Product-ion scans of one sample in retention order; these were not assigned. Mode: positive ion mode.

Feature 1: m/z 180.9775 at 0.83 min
98.976 = 72
122.982 = 17
139.997 = 50
140.002 = 100
140.007 = 33
180.977 = 95
180.981 = 72

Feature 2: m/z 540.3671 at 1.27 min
104.111 = 6
281.049 = 6
283.054 = 11
414.128 = 6
418.808 = 6
419.809 = 6
433.790 = 6
540.367 = 100

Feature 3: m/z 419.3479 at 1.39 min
59.062 = 15
59.071 = 10
127.146 = 15
149.022 = 5
419.346 = 100
419.352 = 80

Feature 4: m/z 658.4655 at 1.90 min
133.082 = 5
641.471 = 11
658.465 = 100

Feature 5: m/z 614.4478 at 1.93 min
102.122 = 6
597.429 = 11
614.443 = 58
614.449 = 99
614.456 = 100

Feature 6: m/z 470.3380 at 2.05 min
416.351 = 42
416.359 = 58
434.373 = 100
470.339 = 83

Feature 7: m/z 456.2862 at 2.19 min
58.888 = 4
59.060 = 11
59.065 = 15
102.133 = 4
225.193 = 4
233.119 = 4
314.678 = 4
398.233 = 7
456.282 = 100
456.291 = 41

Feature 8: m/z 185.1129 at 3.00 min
58.063 = 4
58.071 = 4
84.080 = 9
84.088 = 9
106.063 = 4
144.055 = 9
185.115 = 100

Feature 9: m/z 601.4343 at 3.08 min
89.063 = 5
133.082 = 15
479.843 = 10
592.928 = 20
601.435 = 100

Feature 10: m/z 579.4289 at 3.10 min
59.065 = 4
570.907 = 14
579.422 = 100
579.429 = 72

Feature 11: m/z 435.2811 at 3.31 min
59.060 = 22
59.065 = 22
59.070 = 5
59.089 = 5
156.133 = 5
244.094 = 5
253.035 = 5
377.217 = 22
377.228 = 28
435.286 = 100

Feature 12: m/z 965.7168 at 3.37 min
284.336 = 4
465.370 = 4
482.343 = 8
482.377 = 4
700.302 = 4
903.192 = 4
905.151 = 4
905.584 = 4
965.715 = 57
965.723 = 100

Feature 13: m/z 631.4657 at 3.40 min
281.242 = 5
327.219 = 5
349.061 = 5
353.266 = 5
372.118 = 5
480.364 = 5
527.304 = 5
533.359 = 5
631.463 = 100
631.470 = 61

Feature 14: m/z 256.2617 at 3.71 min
127.084 = 9
127.088 = 14
133.080 = 14
196.916 = 19
239.145 = 33
239.149 = 100
239.153 = 29
256.258 = 71
256.264 = 76

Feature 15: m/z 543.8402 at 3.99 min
95.090 = 4
177.107 = 4
457.321 = 4
469.270 = 4
492.020 = 4
506.377 = 4
524.351 = 9
524.367 = 13
543.837 = 52
543.843 = 100

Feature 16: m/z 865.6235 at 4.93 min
59.069 = 4
803.968 = 8
865.616 = 100
865.624 = 65

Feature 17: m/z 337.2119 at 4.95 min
59.062 = 53
279.104 = 11
337.211 = 100

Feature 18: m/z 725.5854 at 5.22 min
725.519 = 33
725.531 = 47
725.542 = 38
725.565 = 100
725.584 = 95
725.592 = 80
725.599 = 71
725.607 = 66
725.618 = 33
725.630 = 28

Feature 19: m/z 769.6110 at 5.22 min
769.537 = 15
769.545 = 30
769.568 = 15
769.588 = 30
769.600 = 100
769.611 = 80
769.619 = 95
769.635 = 34
769.647 = 34
770.043 = 15

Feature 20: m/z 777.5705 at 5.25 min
133.077 = 4
716.086 = 4
717.667 = 4
777.573 = 100
777.581 = 51

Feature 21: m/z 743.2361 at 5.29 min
59.019 = 5
740.919 = 10
743.232 = 90
743.240 = 100

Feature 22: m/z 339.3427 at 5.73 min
59.062 = 5
304.304 = 10
322.309 = 16
339.340 = 90
339.345 = 100

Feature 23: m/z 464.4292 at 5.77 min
447.106 = 26
447.115 = 57
447.127 = 26
447.387 = 47
447.393 = 100
447.402 = 73
447.411 = 79
447.423 = 26
464.425 = 78
464.431 = 89

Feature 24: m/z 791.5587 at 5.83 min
184.069 = 6
757.564 = 6
773.529 = 6
773.548 = 10
791.547 = 100
791.555 = 53
791.563 = 54

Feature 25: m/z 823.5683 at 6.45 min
761.832 = 11
805.542 = 11
805.554 = 18
805.566 = 18
823.562 = 100
823.575 = 70

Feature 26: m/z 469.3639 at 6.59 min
89.055 = 2
117.089 = 2
340.958 = 2
349.105 = 2
381.016 = 2
383.940 = 2
469.368 = 100

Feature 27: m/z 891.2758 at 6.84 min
542.918 = 4
663.747 = 4
817.173 = 4
819.331 = 4
825.206 = 4
829.013 = 4
829.530 = 4
860.277 = 9
891.267 = 100
891.276 = 87

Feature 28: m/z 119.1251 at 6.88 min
60.041 = 12
60.046 = 12
79.054 = 24
91.053 = 50
91.056 = 100
91.058 = 74
91.061 = 38
91.068 = 24
119.122 = 24
119.127 = 24

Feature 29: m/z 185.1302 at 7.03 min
60.067 = 50
84.079 = 100
124.981 = 100
125.025 = 100

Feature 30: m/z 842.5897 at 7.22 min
824.560 = 15
842.578 = 85
842.586 = 85
842.594 = 100

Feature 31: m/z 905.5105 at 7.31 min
905.471 = 31
905.501 = 100
905.509 = 68
905.522 = 69
905.535 = 31
905.556 = 18
905.680 = 40
905.697 = 54
905.709 = 49
905.726 = 18

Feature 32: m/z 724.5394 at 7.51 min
88.108 = 5
476.130 = 5
655.694 = 5
662.910 = 5
663.150 = 5
664.122 = 5
665.470 = 11
693.633 = 11
724.535 = 83
724.547 = 100

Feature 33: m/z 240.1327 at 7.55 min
127.084 = 16
127.087 = 26
180.977 = 10
181.171 = 10
198.087 = 10
198.121 = 10
198.159 = 5
223.114 = 5
223.143 = 5
240.135 = 100

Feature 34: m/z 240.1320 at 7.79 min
68.054 = 5
127.084 = 24
153.106 = 9
179.997 = 9
180.977 = 29
181.174 = 9
198.088 = 9
198.121 = 14
240.128 = 100

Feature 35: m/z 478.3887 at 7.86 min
59.068 = 4
88.112 = 74
478.382 = 100
478.392 = 69

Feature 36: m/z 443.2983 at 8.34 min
59.062 = 14
59.067 = 14
117.115 = 14
319.315 = 7
382.938 = 7
443.299 = 100

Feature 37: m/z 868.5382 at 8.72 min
810.571 = 43
810.579 = 59
810.595 = 59
810.603 = 43
868.531 = 100
868.540 = 84

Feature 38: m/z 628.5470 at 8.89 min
133.080 = 5
272.836 = 5
301.135 = 5
341.292 = 5
342.303 = 5
468.157 = 5
507.287 = 5
570.955 = 5
628.539 = 100
628.546 = 58

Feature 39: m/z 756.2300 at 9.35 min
184.065 = 50
184.077 = 100
263.200 = 50
647.693 = 50
730.560 = 50
730.640 = 50
732.547 = 50
733.549 = 50
751.772 = 50

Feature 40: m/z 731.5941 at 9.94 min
184.075 = 9
211.093 = 4
336.190 = 4
548.274 = 4
652.762 = 4
677.463 = 4
713.551 = 4
713.604 = 4
731.587 = 100
731.599 = 96

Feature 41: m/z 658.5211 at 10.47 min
337.253 = 10
337.269 = 20
337.284 = 15
623.501 = 15
623.525 = 15
641.484 = 15
641.505 = 20
641.516 = 20
641.541 = 15
658.522 = 100

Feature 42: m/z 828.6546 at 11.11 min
770.567 = 18
770.590 = 64
770.602 = 68
770.637 = 24
810.604 = 14
828.648 = 100
828.657 = 64
828.665 = 71

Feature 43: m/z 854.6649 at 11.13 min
796.589 = 42
796.597 = 47
796.617 = 90
796.625 = 81
796.637 = 52
796.645 = 33
832.577 = 23
854.659 = 80
854.667 = 100
854.675 = 80

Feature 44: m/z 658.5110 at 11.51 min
107.086 = 4
313.267 = 13
313.272 = 21
623.494 = 8
641.519 = 8
658.504 = 100

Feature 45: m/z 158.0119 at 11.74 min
54.988 = 4
97.994 = 4
98.973 = 48
98.976 = 100
98.983 = 29
116.959 = 4
140.002 = 4
158.010 = 88
158.014 = 84

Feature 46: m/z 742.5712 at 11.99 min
261.130 = 3
355.163 = 3
683.515 = 3
685.156 = 3
689.709 = 3
712.250 = 3
720.578 = 6
742.562 = 49
742.570 = 100

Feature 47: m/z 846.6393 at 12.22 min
788.594 = 8
797.594 = 8
846.631 = 100
846.644 = 59
846.652 = 53

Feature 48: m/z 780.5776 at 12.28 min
339.302 = 5
351.212 = 5
601.862 = 5
615.085 = 5
637.544 = 5
639.565 = 20
780.572 = 100
780.584 = 86

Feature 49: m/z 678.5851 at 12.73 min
59.060 = 35
59.064 = 22
118.129 = 7
385.109 = 7
439.055 = 7
508.997 = 7
537.500 = 7
550.616 = 14
678.578 = 100
678.589 = 93

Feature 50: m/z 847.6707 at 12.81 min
789.582 = 16
789.594 = 21
789.602 = 42
789.610 = 68
789.626 = 42
789.642 = 29
847.660 = 100
847.680 = 75

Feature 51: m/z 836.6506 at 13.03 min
811.573 = 13
836.647 = 100
836.663 = 59

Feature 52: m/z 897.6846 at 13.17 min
839.611 = 28
839.648 = 34
839.656 = 34
897.681 = 63
897.693 = 100

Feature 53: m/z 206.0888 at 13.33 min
146.918 = 13
149.022 = 29
150.020 = 29
150.027 = 100
150.032 = 42
206.089 = 33

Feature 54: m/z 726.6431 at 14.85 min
59.063 = 11
726.640 = 100
726.651 = 68

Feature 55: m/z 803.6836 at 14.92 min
59.059 = 8
708.703 = 12
785.681 = 12
803.683 = 100

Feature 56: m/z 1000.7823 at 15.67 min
879.716 = 20
879.728 = 45
879.745 = 58
879.754 = 45
879.770 = 38
1000.774 = 91
1000.783 = 100
1000.796 = 79

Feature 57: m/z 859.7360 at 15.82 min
859.676 = 19
859.688 = 17
859.696 = 17
859.705 = 30
859.717 = 50
859.725 = 67
859.742 = 100
859.750 = 97
859.771 = 42
859.783 = 27

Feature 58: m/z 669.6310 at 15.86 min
369.339 = 21
369.347 = 35
369.355 = 35
369.363 = 21
370.336 = 28
370.347 = 42
370.358 = 63
370.366 = 35
669.623 = 68
669.638 = 100

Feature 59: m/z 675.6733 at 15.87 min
369.342 = 50
369.350 = 100
369.355 = 59
369.361 = 45
675.673 = 84

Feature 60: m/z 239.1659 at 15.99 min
89.059 = 23
137.999 = 41
138.003 = 31
179.018 = 41
179.024 = 100
179.033 = 50
180.997 = 23

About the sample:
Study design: Plasma lipidomics of women with cervical intraepithelial neoplasia grades 1 and 2/3, cervical cancer, and healthy controls. The study asks how plasma lipids change along progression from normal to precancer to cancer.
Preparation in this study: Plasma lipid extraction; UPLC (ACQUITY H-Class) coupled to TripleTOF 5600 mass spectrometer.
Sample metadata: run type: pooled QC
Data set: Comparable plasma lipid changes in patients with high-grade cervical intraepithelial neoplasia and patients with cervical cancer
Keywords: Cervical cancer, Lipid metabolism
MassIVE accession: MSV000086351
